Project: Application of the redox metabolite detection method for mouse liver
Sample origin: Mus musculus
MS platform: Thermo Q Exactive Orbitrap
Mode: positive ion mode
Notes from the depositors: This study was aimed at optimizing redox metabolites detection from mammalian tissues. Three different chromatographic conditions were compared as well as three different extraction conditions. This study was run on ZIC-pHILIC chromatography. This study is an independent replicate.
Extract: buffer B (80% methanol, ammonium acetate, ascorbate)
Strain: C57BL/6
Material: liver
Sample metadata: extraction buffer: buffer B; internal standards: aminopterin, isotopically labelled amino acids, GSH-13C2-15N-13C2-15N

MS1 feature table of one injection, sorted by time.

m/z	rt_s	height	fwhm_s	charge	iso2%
186.185	767	2.8e4	77	-	-
72.081	767	2.7e4	35	-	-
222.113	767	2.6e4	13	-	-
126.066	767	2.5e4	22	-	-
550.218	767	2.4e4	24	-	-
164.128	767	2.4e4	35	-	-
437.345	767	2.4e4	13	-	-
177.091	767	2.2e4	26	-	-
116.002	767	2.0e4	26	-	-
421.321	769	3.5e4	31	-	-
415.211	769	3.3e4	35	-	-
172.097	769	3.1e4	42	-	-
139.087	769	2.5e4	20	-	-
146.165	769	2.3e4	22	-	-
278.269	769	2.2e4	13	-	-
96.957	772	7.3e4	433	-	-
217.054	772	4.9e4	22	-	-
256.263	772	3.3e4	33	-	-
140.959	772	2.7e4	50	-	-
526.431	772	2.6e4	22	-	-
169.086	772	2.3e4	9	-	-
185.154	772	1.9e4	9	-	-
155.079	774	8.4e4	18	-	-
177.061	774	7.8e4	22	-	-
70.065	774	5.0e4	22	-	-
122.084	774	3.0e4	24	-	-
90.091	774	3.0e4	46	-	-
186.149	774	2.8e4	33	-	-
183.102	774	2.7e4	90	-	-
100.024	774	2.5e4	35	-	-
211.037	774	2.2e4	13	-	-
247.226	774	1.9e4	11	-	-
140.108	776	4.4e4	20	-	-
438.379	776	3.9e4	70	-	-
131.162	776	3.7e4	291	-	-
226.097	776	3.0e4	9	-	-
424.363	776	2.7e4	15	-	-
158.118	776	2.6e4	28	-	-
252.063	776	2.6e4	18	-	-
253.097	776	2.6e4	11	-	-
171.959	776	2.5e4	39	-	-
468.389	776	2.5e4	28	-	-
348.070	776	2.4e4	13	-	-
154.086	776	2.3e4	44	-	-
113.071	776	2.1e4	11	-	-
493.349	776	2.1e4	9	-	-
191.139	778	1.5e5	22	-	-
132.102	778	3.9e4	46	-	-
241.154	778	3.5e4	28	-	-
145.170	778	3.1e4	42	-	-
187.133	778	2.9e4	37	-	-
198.113	778	2.8e4	55	-	-
244.191	778	2.7e4	61	-	-
280.162	778	2.6e4	20	-	-
138.103	778	2.5e4	18	-	-
195.059	778	2.4e4	13	-	-
317.001	778	2.3e4	13	-	-
612.182	778	2.3e4	13	-	-
188.129	778	2.0e4	11	-	-
152.082	778	2.0e4	18	-	-
239.103	780	2.2e4	11	-	-
124.059	783	3.5e4	24	-	-
141.066	785	2.6e4	37	-	-
115.075	785	2.6e4	22	-	-
139.087	785	2.5e4	15	-	-
238.180	785	2.2e4	13	-	-
148.025	787	2.8e4	33	-	-
408.272	787	2.4e4	64	-	-
435.300	787	2.4e4	22	-	-
153.128	787	2.4e4	13	-	-
181.122	787	2.3e4	13	-	-
211.952	787	2.3e4	9	-	-
170.925	787	2.2e4	28	-	-
488.358	789	3.9e4	189	-	-
177.091	789	3.2e4	26	-	-
162.113	789	3.1e4	42	-	-
256.263	789	2.7e4	28	-	-
117.102	789	2.6e4	28	-	-
177.113	789	2.5e4	15	-	-
198.906	789	2.4e4	13	-	-
372.065	791	3.9e4	7	-	-
557.246	791	3.8e4	18	-	-
444.331	791	3.1e4	50	-	-
107.070	791	2.9e4	15	-	-
220.133	791	2.8e4	31	-	-
304.937	791	2.8e4	190	3	-
146.165	791	2.7e4	11	-	-
230.140	791	2.5e4	46	-	-
512.415	791	2.2e4	9	-	-
358.980	791	2.1e4	13	-	-
140.082	793	3.5e4	39	-	-
156.102	793	3.2e4	13	-	-
369.249	793	3.1e4	18	-	-
493.350	793	3.0e4	39	-	-
157.134	793	2.4e4	9	-	-
170.118	793	2.4e4	15	-	-
327.253	793	2.3e4	26	-	-
239.128	793	2.2e4	9	-	-
124.041	793	1.9e4	20	-	-
415.042	796	3.3e4	15	-	-
